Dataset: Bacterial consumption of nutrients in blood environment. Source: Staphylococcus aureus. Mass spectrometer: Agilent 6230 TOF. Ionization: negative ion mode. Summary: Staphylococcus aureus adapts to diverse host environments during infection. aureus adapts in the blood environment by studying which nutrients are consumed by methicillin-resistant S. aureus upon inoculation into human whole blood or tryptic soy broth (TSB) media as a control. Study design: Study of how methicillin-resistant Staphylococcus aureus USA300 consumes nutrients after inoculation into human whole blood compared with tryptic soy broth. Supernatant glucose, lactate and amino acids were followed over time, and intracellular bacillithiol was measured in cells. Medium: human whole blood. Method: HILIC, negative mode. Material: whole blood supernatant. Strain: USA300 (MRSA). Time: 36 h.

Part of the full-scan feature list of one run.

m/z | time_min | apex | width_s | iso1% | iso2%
258.021 | 1.01 | 5.4e4 | 6 | - | -
232.008 | 1.01 | 4.3e4 | 3 | - | -
329.151 | 1.02 | 5.8e5 | 4 | 20 | -
507.224 | 1.02 | 2.0e5 | 3 | - | -
435.159 | 1.02 | 1.1e5 | 4 | - | -
461.183 | 1.02 | 6.1e4 | 4 | - | -
413.133 | 1.02 | 5.8e4 | 4 | - | -
389.207 | 1.04 | 1.5e5 | 6 | - | -
369.184 | 1.04 | 1.1e5 | 4 | - | -
218.043 | 1.04 | 9.3e4 | 6 | - | -
258.095 | 1.04 | 9.1e4 | 4 | - | -
365.206 | 1.04 | 5.0e4 | 4 | - | -
179.034 | 1.04 | 4.6e4 | 6 | - | -
240.042 | 1.06 | 1.6e5 | 4 | - | -
157.049 | 1.06 | 1.5e5 | 4 | - | -
204.065 | 1.06 | 1.2e5 | 4 | - | -
387.193 | 1.06 | 9.0e4 | 5 | 27 | -
262.038 | 1.06 | 7.1e4 | 5 | - | -
263.038 | 1.06 | 5.7e4 | 4 | - | -
165.053 | 1.07 | 4.8e5 | 4 | 10 | -
175.059 | 1.07 | 4.8e5 | 4 | - | -
201.031 | 1.07 | 4.2e5 | 4 | - | -
315.118 | 1.07 | 2.5e5 | 5 | 16 | -
217.026 | 1.07 | 1.7e5 | 5 | - | -
385.222 | 1.07 | 9.2e4 | 5 | - | -
229.051 | 1.07 | 5.6e4 | 5 | - | -
131.069 | 1.09 | 4.8e5 | 5 | 6 | -
167.046 | 1.09 | 4.4e5 | 5 | 8 | 37
457.235 | 1.09 | 2.8e5 | 8 | 28 | 10
181.049 | 1.09 | 2.0e5 | 9 | - | -
433.234 | 1.09 | 9.2e4 | 5 | 23 | -
503.134 | 1.09 | 6.9e4 | 4 | - | -
59.014 | 1.09 | 6.9e4 | 9 | - | -
435.249 | 1.09 | 5.9e4 | 6 | - | -
180.022 | 1.09 | 5.0e4 | 4 | - | -
405.203 | 1.09 | 4.4e4 | 5 | - | -
117.054 | 1.11 | 5.5e5 | 6 | 7 | -
153.031 | 1.11 | 4.0e5 | 7 | 7 | -
205.034 | 1.11 | 3.5e5 | 13 | - | -
103.003 | 1.11 | 2.8e5 | 7 | - | -
117.018 | 1.11 | 2.0e5 | 5 | - | -
320.061 | 1.11 | 1.6e5 | 5 | - | -
185.003 | 1.11 | 1.4e5 | 5 | - | -
131.033 | 1.11 | 1.0e5 | 6 | - | -
649.262 | 1.11 | 5.5e4 | 3 | - | -
215.037 | 1.11 | 5.3e4 | 5 | - | -
379.033 | 1.12 | 2.0e5 | 4 | - | -
161.044 | 1.12 | 1.7e5 | 8 | - | -
242.054 | 1.12 | 4.3e4 | 6 | - | -
1108.017 | 1.12 | 4.2e4 | 8 | - | -
147.028 | 1.14 | 5.0e5 | 7 | 7 | 33
416.131 | 1.14 | 1.1e5 | 8 | 23 | -
71.014 | 1.14 | 7.3e4 | 6 | - | -
448.306 | 1.14 | 7.0e4 | 4 | 36 | -
264.053 | 1.14 | 6.6e4 | 9 | - | -
484.282 | 1.14 | 6.3e4 | 4 | - | -
106.990 | 1.14 | 4.3e4 | 6 | - | -
347.144 | 1.14 | 4.0e4 | 7 | - | -
80.974 | 1.16 | 8.4e6 | 27 | 1 | 36
197.806 | 1.16 | 1.7e6 | 5 | - | -
195.809 | 1.16 | 1.3e6 | 5 | - | -
199.803 | 1.16 | 8.3e5 | 5 | - | -
124.998 | 1.16 | 4.0e5 | 6 | 3 | 31
89.023 | 1.16 | 3.1e5 | 6 | - | -
200.096 | 1.16 | 2.8e5 | 5 | - | -
201.800 | 1.16 | 1.9e5 | 5 | - | -
188.010 | 1.16 | 1.3e5 | 11 | - | -
162.837 | 1.16 | 1.1e5 | 5 | - | -
160.840 | 1.16 | 1.1e5 | 5 | - | -
193.814 | 1.16 | 8.1e4 | 5 | - | -
305.078 | 1.16 | 7.7e4 | 8 | - | -
92.927 | 1.16 | 7.4e4 | 6 | - | -
94.924 | 1.16 | 5.9e4 | 5 | - | -
70.946 | 1.16 | 5.8e4 | 5 | - | -
75.008 | 1.16 | 5.3e4 | 6 | - | -
194.056 | 1.16 | 4.4e4 | 5 | - | -
198.806 | 1.16 | 4.3e4 | 5 | - | -
212.010 | 1.16 | 4.2e4 | 4 | - | -
130.956 | 1.16 | 4.0e4 | 17 | - | -
61.988 | 1.17 | 3.9e6 | 9 | - | -
955.972 | 1.17 | 1.3e6 | 35 | 22 | 37
174.037 | 1.17 | 1.9e5 | 7 | - | -
188.053 | 1.17 | 1.5e5 | 6 | - | -
390.086 | 1.17 | 1.1e5 | 5 | - | -
238.047 | 1.17 | 1.1e5 | 6 | - | -
175.980 | 1.17 | 9.2e4 | 7 | - | -
132.867 | 1.17 | 6.4e4 | 6 | - | -
203.077 | 1.17 | 4.6e4 | 6 | - | -
159.970 | 1.17 | 4.4e4 | 9 | - | -
254.077 | 1.19 | 2.0e5 | 8 | 14 | 30
133.049 | 1.19 | 1.2e5 | 7 | - | -
195.033 | 1.19 | 1.1e5 | 8 | - | -
134.863 | 1.19 | 7.6e4 | 5 | - | -
495.301 | 1.19 | 4.8e4 | 8 | 41 | 39
191.018 | 1.21 | 3.9e6 | 13 | 7 | 2
147.063 | 1.21 | 4.8e5 | 8 | 7 | -
183.041 | 1.21 | 4.5e5 | 8 | 8 | 41
119.034 | 1.21 | 2.7e5 | 9 | 6 | -
210.059 | 1.21 | 4.4e4 | 8 | - | -
105.018 | 1.22 | 8.9e4 | 9 | - | -
134.889 | 1.22 | 5.3e4 | 12 | - | -
177.038 | 1.24 | 1.8e5 | 10 | - | -
228.986 | 1.26 | 6.5e4 | 16 | - | -
135.028 | 1.27 | 3.3e5 | 10 | - | -
359.047 | 1.31 | 9.5e4 | 7 | - | -
257.076 | 1.32 | 7.0e4 | 15 | - | -
111.018 | 1.32 | 6.5e4 | 6 | - | -
209.029 | 1.32 | 4.3e4 | 11 | - | -
164.010 | 1.34 | 3.2e5 | 8 | - | -
128.034 | 1.34 | 3.2e5 | 8 | - | -
166.010 | 1.34 | 1.1e5 | 8 | - | -
146.996 | 1.34 | 9.3e4 | 6 | - | -
226.011 | 1.36 | 9.4e4 | 4 | - | -
1037.023 | 1.36 | 7.7e4 | 7 | - | -
509.288 | 1.36 | 7.1e4 | 6 | - | -
889.032 | 1.36 | 6.9e4 | 7 | 31 | 91
917.036 | 1.36 | 6.7e4 | 7 | - | -
967.036 | 1.36 | 6.7e4 | 9 | 33 | 93
879.031 | 1.36 | 6.5e4 | 7 | - | -
1013.047 | 1.36 | 6.2e4 | 8 | 37 | 91
997.045 | 1.36 | 6.0e4 | 8 | - | -
1017.047 | 1.36 | 6.0e4 | 8 | - | -
991.044 | 1.36 | 5.9e4 | 7 | - | -
1033.047 | 1.36 | 5.8e4 | 8 | - | -
1029.049 | 1.36 | 5.8e4 | 7 | 41 | 100
1025.047 | 1.36 | 5.7e4 | 8 | 41 | 99
1019.045 | 1.36 | 5.7e4 | 8 | 39 | 95
993.045 | 1.36 | 5.5e4 | 8 | 39 | 104
1023.047 | 1.36 | 5.5e4 | 8 | - | -
1053.050 | 1.36 | 5.3e4 | 8 | 38 | 92
1049.049 | 1.36 | 5.2e4 | 8 | - | -
1057.050 | 1.36 | 5.1e4 | 8 | 41 | 96
1085.054 | 1.36 | 5.1e4 | 8 | - | -
1077.053 | 1.36 | 5.0e4 | 8 | 44 | 92
1063.051 | 1.36 | 5.0e4 | 8 | 43 | 99
1071.055 | 1.36 | 4.9e4 | 9 | - | -
1067.051 | 1.36 | 4.9e4 | 8 | 43 | 98
1087.055 | 1.36 | 4.9e4 | 8 | - | -
1073.052 | 1.36 | 4.8e4 | 8 | 42 | 109
1107.056 | 1.36 | 4.5e4 | 8 | 46 | 92
1093.053 | 1.36 | 4.5e4 | 8 | 47 | 105
1125.057 | 1.36 | 4.5e4 | 7 | - | -
1127.059 | 1.36 | 4.5e4 | 8 | - | -
1081.053 | 1.36 | 4.5e4 | 8 | 48 | 104
1097.054 | 1.36 | 4.5e4 | 8 | - | -
1099.054 | 1.36 | 4.5e4 | 8 | - | -
1101.054 | 1.36 | 4.5e4 | 8 | - | -
1115.057 | 1.36 | 4.4e4 | 8 | - | -
1117.056 | 1.36 | 4.3e4 | 8 | - | -
1123.058 | 1.36 | 4.3e4 | 8 | - | -
1133.060 | 1.36 | 4.2e4 | 8 | - | -
1119.057 | 1.36 | 4.1e4 | 8 | - | -
1129.057 | 1.36 | 4.1e4 | 8 | - | -
1151.061 | 1.36 | 4.1e4 | 8 | - | -
1121.059 | 1.36 | 4.1e4 | 8 | - | -
1143.059 | 1.36 | 4.1e4 | 8 | 43 | 102
1135.057 | 1.36 | 4.0e4 | 8 | - | -
1137.058 | 1.36 | 4.0e4 | 8 | 46 | 104
1141.059 | 1.36 | 4.0e4 | 8 | - | -
1149.059 | 1.36 | 4.0e4 | 8 | - | -
1153.060 | 1.36 | 4.0e4 | 8 | - | -
939.039 | 1.37 | 6.6e4 | 7 | 34 | 93
899.036 | 1.37 | 6.5e4 | 7 | - | -
919.036 | 1.37 | 6.5e4 | 7 | 32 | 97
887.034 | 1.37 | 6.4e4 | 7 | - | -
935.039 | 1.37 | 6.4e4 | 7 | 35 | 98
913.036 | 1.37 | 6.4e4 | 7 | 34 | 96
923.036 | 1.37 | 6.4e4 | 7 | 34 | 99
985.042 | 1.37 | 6.4e4 | 7 | - | -
885.033 | 1.37 | 6.3e4 | 7 | - | -
963.042 | 1.37 | 6.3e4 | 7 | 34 | 103
947.040 | 1.37 | 6.3e4 | 7 | 35 | 102
875.032 | 1.37 | 6.3e4 | 7 | - | -
867.031 | 1.37 | 6.2e4 | 7 | - | -
901.035 | 1.37 | 6.2e4 | 7 | 31 | 101
905.034 | 1.37 | 6.2e4 | 7 | 32 | 100
893.034 | 1.37 | 6.2e4 | 7 | 33 | 97
927.038 | 1.37 | 6.2e4 | 7 | - | -
933.038 | 1.37 | 6.2e4 | 7 | - | -
857.030 | 1.37 | 6.1e4 | 8 | - | -
971.041 | 1.37 | 6.1e4 | 7 | - | -
859.030 | 1.37 | 6.1e4 | 7 | - | -
873.030 | 1.37 | 6.1e4 | 8 | - | -
955.039 | 1.37 | 6.1e4 | 7 | - | -
951.040 | 1.37 | 6.1e4 | 8 | 36 | 103
897.034 | 1.37 | 6.1e4 | 7 | - | -
909.035 | 1.37 | 6.0e4 | 7 | 37 | 107
869.031 | 1.37 | 6.0e4 | 7 | - | -
929.037 | 1.37 | 6.0e4 | 7 | 38 | 105
881.033 | 1.37 | 6.0e4 | 7 | 32 | 102
961.039 | 1.37 | 6.0e4 | 9 | - | -
999.046 | 1.37 | 6.0e4 | 8 | 35 | 100
973.042 | 1.37 | 5.9e4 | 7 | - | -
861.028 | 1.37 | 5.9e4 | 8 | - | -
835.028 | 1.37 | 5.9e4 | 8 | - | -
843.028 | 1.37 | 5.9e4 | 7 | - | -
987.043 | 1.37 | 5.9e4 | 8 | 37 | 102
831.027 | 1.37 | 5.9e4 | 8 | - | -
871.031 | 1.37 | 5.9e4 | 8 | - | -
943.039 | 1.37 | 5.9e4 | 8 | 37 | 103
